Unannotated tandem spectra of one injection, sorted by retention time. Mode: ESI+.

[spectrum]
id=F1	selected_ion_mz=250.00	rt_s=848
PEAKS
91.059 / 100
149.023 / 72
59.061 / 71
81.077 / 63
102.094 / 62
95.090 / 60
79.059 / 59
65.039 / 57
115.054 / 52
67.054 / 47
95.053 / 47
121.101 / 45
55.055 / 44
109.101 / 43

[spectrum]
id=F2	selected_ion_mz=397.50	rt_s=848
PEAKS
59.061 / 100
102.094 / 36
101.062 / 19
84.087 / 14
81.077 / 12
91.059 / 10
79.059 / 9
67.054 / 7
55.055 / 6
95.090 / 5
105.071 / 5
69.070 / 4
93.074 / 4
115.075 / 4

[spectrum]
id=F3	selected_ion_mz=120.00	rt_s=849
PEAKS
65.039 / 100
55.055 / 92
91.059 / 90
59.049 / 70
67.054 / 61
58.065 / 60
60.045 / 56
79.059 / 53
59.073 / 44
81.077 / 39
98.987 / 36
118.086 / 36
69.070 / 33
105.071 / 29

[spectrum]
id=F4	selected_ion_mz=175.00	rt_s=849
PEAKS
119.049 / 100
65.039 / 27
83.093 / 16
149.023 / 16
91.059 / 11
55.055 / 11
100.115 / 9
120.052 / 9
72.044 / 7
100.079 / 6
121.028 / 5
63.023 / 4
109.065 / 4
163.039 / 3

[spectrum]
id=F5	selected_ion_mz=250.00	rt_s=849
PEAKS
149.023 / 100
91.059 / 61
65.039 / 42
59.061 / 40
81.077 / 39
95.090 / 37
79.059 / 34
102.094 / 33
115.054 / 30
109.101 / 30
55.055 / 29
67.054 / 28
95.053 / 28
209.060 / 26

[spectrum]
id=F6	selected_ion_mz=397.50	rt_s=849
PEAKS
59.061 / 100
102.094 / 30
101.062 / 20
84.087 / 12
81.077 / 12
91.059 / 10
79.059 / 8
67.054 / 7
55.055 / 6
105.071 / 5
95.090 / 5
115.075 / 5
69.070 / 4
93.074 / 4

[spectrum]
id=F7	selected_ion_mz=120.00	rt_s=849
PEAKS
65.039 / 100
91.059 / 58
55.055 / 56
59.049 / 53
67.054 / 43
58.065 / 37
79.059 / 35
60.045 / 33
81.077 / 28
59.073 / 27
100.079 / 25
69.070 / 24
118.086 / 22
98.988 / 22

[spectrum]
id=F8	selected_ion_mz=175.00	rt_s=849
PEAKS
119.049 / 100
149.023 / 38
65.039 / 33
83.093 / 22
121.028 / 15
55.054 / 13
100.115 / 12
91.059 / 11
120.052 / 9
163.039 / 8
72.044 / 7
121.040 / 7
100.079 / 6
63.023 / 5

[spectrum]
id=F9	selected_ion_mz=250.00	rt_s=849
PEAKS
149.023 / 100
91.059 / 34
65.039 / 29
59.061 / 22
95.090 / 21
81.077 / 20
79.059 / 19
109.101 / 17
93.074 / 17
55.055 / 17
57.070 / 17
115.054 / 16
95.053 / 16
67.054 / 15

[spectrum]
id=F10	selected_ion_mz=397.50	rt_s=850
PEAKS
59.061 / 100
102.094 / 25
101.062 / 16
81.077 / 11
84.087 / 10
91.059 / 10
79.059 / 8
67.054 / 7
55.055 / 6
105.071 / 5
95.090 / 4
93.074 / 4
69.070 / 4
95.053 / 3

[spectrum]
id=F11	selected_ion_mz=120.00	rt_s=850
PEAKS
65.039 / 100
55.055 / 44
91.059 / 42
67.054 / 37
59.049 / 35
58.065 / 29
79.059 / 26
60.045 / 25
81.077 / 23
69.070 / 20
59.073 / 20
93.038 / 18
118.086 / 16
98.988 / 16

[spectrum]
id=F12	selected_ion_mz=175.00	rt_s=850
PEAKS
119.049 / 100
149.023 / 70
65.039 / 46
83.093 / 29
121.028 / 28
55.055 / 20
100.115 / 17
91.059 / 15
163.039 / 14
121.040 / 12
63.023 / 11
120.052 / 9
72.044 / 8
135.044 / 8

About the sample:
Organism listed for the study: Air samples (PM2.5)
Instrument: Q Exactive HF-X
Material: PM2.5 air particulate
Extract: water (water-soluble organic compounds)
Study: MCOH LC-Orbitrap HRMS ESI+ WSOC Dataset
